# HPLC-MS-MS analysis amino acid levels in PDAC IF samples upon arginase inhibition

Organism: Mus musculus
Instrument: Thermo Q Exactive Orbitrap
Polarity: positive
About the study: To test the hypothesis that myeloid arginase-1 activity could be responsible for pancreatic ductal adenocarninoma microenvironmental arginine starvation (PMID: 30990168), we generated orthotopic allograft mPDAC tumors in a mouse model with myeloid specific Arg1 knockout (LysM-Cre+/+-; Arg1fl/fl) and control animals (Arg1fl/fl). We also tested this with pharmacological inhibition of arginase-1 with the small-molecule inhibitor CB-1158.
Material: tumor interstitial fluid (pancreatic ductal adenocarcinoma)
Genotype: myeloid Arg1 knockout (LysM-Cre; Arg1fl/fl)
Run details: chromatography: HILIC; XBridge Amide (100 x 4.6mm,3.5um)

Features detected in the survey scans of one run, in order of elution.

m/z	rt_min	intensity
453.3427	5.12	3.8e5
192.1765	5.12	4.2e4
208.1541	5.12	4.0e4
341.2622	5.12	3.4e4
266.1344	5.12	3.0e4
470.3691	5.14	6.7e4
91.0582	5.14	4.2e4
236.1662	5.14	3.9e4
399.7755	5.14	3.4e4
105.0658	5.14	3.1e4
189.0522	5.17	1.4e5
125.9388	5.17	2.8e4
83.0619	5.27	1.3e5
123.0597	5.27	3.8e4
298.8243	5.29	7.4e4
300.8217	5.29	3.9e4
173.0783	5.32	9.7e4
81.0422	5.32	3.5e4
184.0602	5.34	3.0e4
96.0636	5.36	7.2e4
100.0392	5.36	5.2e4
314.7983	5.36	5.0e4
374.7541	5.36	3.2e4
419.1694	5.39	3.4e4
444.3310	5.41	3.7e4
316.7957	5.44	3.1e4
372.7566	5.44	3.1e4
176.9922	5.44	3.0e4
474.3264	5.44	2.8e4
197.8731	5.46	1.6e5
271.8056	5.46	9.6e4
215.8445	5.46	9.2e4
273.2283	5.46	5.0e4
127.1229	5.46	4.5e4
86.0236	5.46	4.4e4
349.1620	5.46	4.1e4
82.0417	5.46	3.4e4
192.9660	5.46	3.3e4
125.1072	5.46	2.8e4
74.0964	5.49	3.0e5
80.9479	5.49	2.8e5
98.9187	5.49	2.4e5
306.2383	5.49	2.3e5
265.1310	5.49	2.0e5
213.8470	5.49	1.8e5
249.1571	5.49	1.5e5
130.1589	5.49	1.4e5
116.8907	5.49	1.2e5
287.7794	5.49	9.0e4
245.1147	5.49	8.8e4
273.8029	5.49	7.9e4
82.9448	5.49	7.4e4
289.7767	5.49	7.2e4
121.9744	5.49	6.8e4
181.8993	5.49	6.8e4
166.0974	5.49	6.4e4
196.9644	5.49	6.2e4
347.7352	5.49	5.4e4
199.8702	5.49	5.4e4
194.8547	5.49	5.3e4
165.1135	5.49	5.2e4
266.1514	5.49	5.1e4
328.2323	5.49	5.0e4
110.0600	5.49	4.9e4
255.8317	5.49	4.7e4
215.1753	5.49	4.5e4
331.7613	5.49	4.3e4
229.1406	5.49	4.2e4
345.7380	5.49	4.1e4
438.3782	5.49	3.8e4
453.1667	5.49	3.8e4
181.1697	5.49	3.5e4
488.3569	5.49	3.5e4
329.7639	5.49	3.3e4
482.4041	5.49	3.1e4
257.8290	5.49	3.1e4
129.0657	5.49	3.0e4
452.3941	5.49	2.9e4
188.9576	5.49	2.8e4
156.9838	5.49	2.7e4
374.3622	5.51	2.4e5
372.3466	5.51	2.1e5
248.1855	5.51	1.8e5
207.1238	5.51	1.6e5
286.1411	5.51	1.4e5
356.3515	5.51	7.9e4
372.2588	5.51	7.8e4
99.0552	5.51	6.8e4
102.0338	5.51	6.8e4
172.0967	5.51	6.5e4
142.1225	5.51	6.5e4
139.1228	5.51	4.7e4
230.1396	5.51	4.4e4
110.0712	5.51	4.0e4
111.0664	5.51	3.0e4
125.0820	5.51	2.9e4
123.0843	5.51	2.8e4
230.1747	5.51	2.8e4
137.0708	5.51	2.7e4
104.0705	5.53	2.0e5
